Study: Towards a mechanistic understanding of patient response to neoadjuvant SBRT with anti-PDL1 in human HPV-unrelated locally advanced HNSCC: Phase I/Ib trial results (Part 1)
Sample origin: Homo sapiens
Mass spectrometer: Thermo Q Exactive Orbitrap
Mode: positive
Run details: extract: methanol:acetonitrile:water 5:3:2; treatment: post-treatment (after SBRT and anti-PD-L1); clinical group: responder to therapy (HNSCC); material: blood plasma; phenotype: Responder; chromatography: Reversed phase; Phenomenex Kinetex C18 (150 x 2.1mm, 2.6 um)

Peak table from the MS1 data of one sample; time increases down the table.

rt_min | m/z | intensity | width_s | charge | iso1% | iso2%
0.05 | 97.515 | 2.7e4 | 6 | - | - | -
0.05 | 157.974 | 2.6e4 | 4 | - | - | -
0.08 | 762.178 | 2.5e4 | 5 | - | - | -
0.09 | 112.062 | 2.8e4 | 10 | - | - | -
0.09 | 613.162 | 2.6e4 | 2 | - | - | -
0.09 | 171.076 | 2.4e4 | 15 | - | - | -
0.09 | 210.061 | 2.1e4 | 3 | - | - | -
0.11 | 91.028 | 3.3e4 | 6 | - | - | -
0.11 | 263.149 | 2.9e4 | 15 | - | - | -
0.11 | 305.179 | 2.6e4 | 2 | - | - | -
0.11 | 88.113 | 2.2e4 | 6 | - | - | -
0.12 | 594.158 | 2.4e4 | 3 | - | - | -
0.13 | 99.014 | 3.1e4 | 6 | - | - | -
0.13 | 126.046 | 2.4e4 | 3 | - | - | -
0.14 | 139.963 | 2.6e4 | 4 | - | - | -
0.14 | 143.081 | 2.5e4 | 7 | - | - | -
0.14 | 161.050 | 2.5e4 | 4 | - | - | -
0.15 | 129.055 | 1.7e5 | 6 | - | - | -
0.15 | 212.092 | 3.1e4 | 17 | - | - | -
0.15 | 195.102 | 3.0e4 | 18 | - | - | -
0.15 | 120.081 | 2.9e4 | 11 | - | - | -
0.15 | 186.112 | 2.6e4 | 6 | - | - | -
0.15 | 117.960 | 2.5e4 | 7 | - | - | -
0.18 | 203.091 | 2.2e4 | 10 | - | - | -
0.19 | 100.012 | 2.5e4 | 6 | - | - | -
0.19 | 154.123 | 2.6e4 | 9 | - | - | -
0.19 | 107.086 | 2.6e4 | 6 | - | - | -
0.20 | 539.145 | 3.3e4 | 13 | - | - | -
0.20 | 113.108 | 2.7e4 | 9 | - | - | -
0.21 | 594.157 | 3.0e4 | 6 | - | - | -
0.21 | 163.112 | 2.6e4 | 7 | - | - | -
0.21 | 172.169 | 2.6e4 | 4 | - | - | -
0.21 | 667.176 | 2.5e4 | 4 | - | - | -
0.22 | 75.045 | 2.3e4 | 7 | - | - | -
0.23 | 447.099 | 3.1e4 | 4 | - | - | -
0.23 | 152.082 | 2.9e4 | 2 | - | - | -
0.23 | 242.982 | 2.6e4 | 13 | - | - | -
0.23 | 138.995 | 2.6e4 | 2 | - | - | -
0.23 | 613.162 | 2.3e4 | 4 | - | - | -
0.24 | 162.967 | 3.1e4 | 12 | - | - | -
